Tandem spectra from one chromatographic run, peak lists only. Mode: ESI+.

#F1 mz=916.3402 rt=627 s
>20%: 916.340,611.880,612.887,613.893. 5-20%: 610.875,614.898. <5%: 913.416.

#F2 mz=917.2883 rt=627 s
>20%: 612.886,613.892,611.881. 5-20%: 614.897. <5%: 914.418.

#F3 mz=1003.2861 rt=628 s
>20%: 921.307. 5-20%: 918.275,918.315,918.249. <5%: 922.278,102.132,920.311,943.878,104.077.

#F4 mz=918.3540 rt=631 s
>20%: 918.349,613.891. 5-20%: 614.897,612.885.

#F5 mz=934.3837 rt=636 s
>20%: 934.379,629.918. 5-20%: 613.892. <5%: 899.744,917.780,857.704,628.914,630.916,614.903,612.882,827.660,749.448,603.529,577.518,916.893,899.793,827.696,575.372.

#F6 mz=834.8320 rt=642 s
>20%: 799.789,817.793,505.535,771.792,563.510,533.524,267.268. 5-20%: 487.522,575.508,771.764,549.478,799.743,477.493,535.469,533.572. <5%: 535.488,781.762,774.657.

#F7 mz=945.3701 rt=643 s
>20%: 945.376. 5-20%: 641.917,642.934,643.936,640.930,610.884,612.866,608.854,743.438,928.626,885.572,642.893,609.878,611.893. <5%: 885.937,885.984,882.966,927.923.

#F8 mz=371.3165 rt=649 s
>20%: 59.067,129.058,241.181,259.186,197.103,116.138. 5-20%: 354.361,111.042,88.109.

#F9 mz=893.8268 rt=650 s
>20%: 893.828,828.667,858.706. 5-20%: 576.378,876.729,323.094. <5%: 575.374,858.744,605.538,846.703,592.527,606.561,324.098,846.664,816.597,619.563,633.585,593.546.

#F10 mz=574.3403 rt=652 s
>20%: 279.159,149.023,205.086. <5%: 574.344,296.187.

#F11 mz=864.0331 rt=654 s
>20%: 828.817,846.870,578.516,563.514,828.444,564.509,564.553,533.555,478.499,478.524,828.849,800.829,590.563,576.516,828.803. 5-20%: 591.533,579.529,577.512.

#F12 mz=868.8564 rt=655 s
>20%: 581.539,580.536,579.533.

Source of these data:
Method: QTOF positive mode
Material: lipid standards
Run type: standard
Dataset: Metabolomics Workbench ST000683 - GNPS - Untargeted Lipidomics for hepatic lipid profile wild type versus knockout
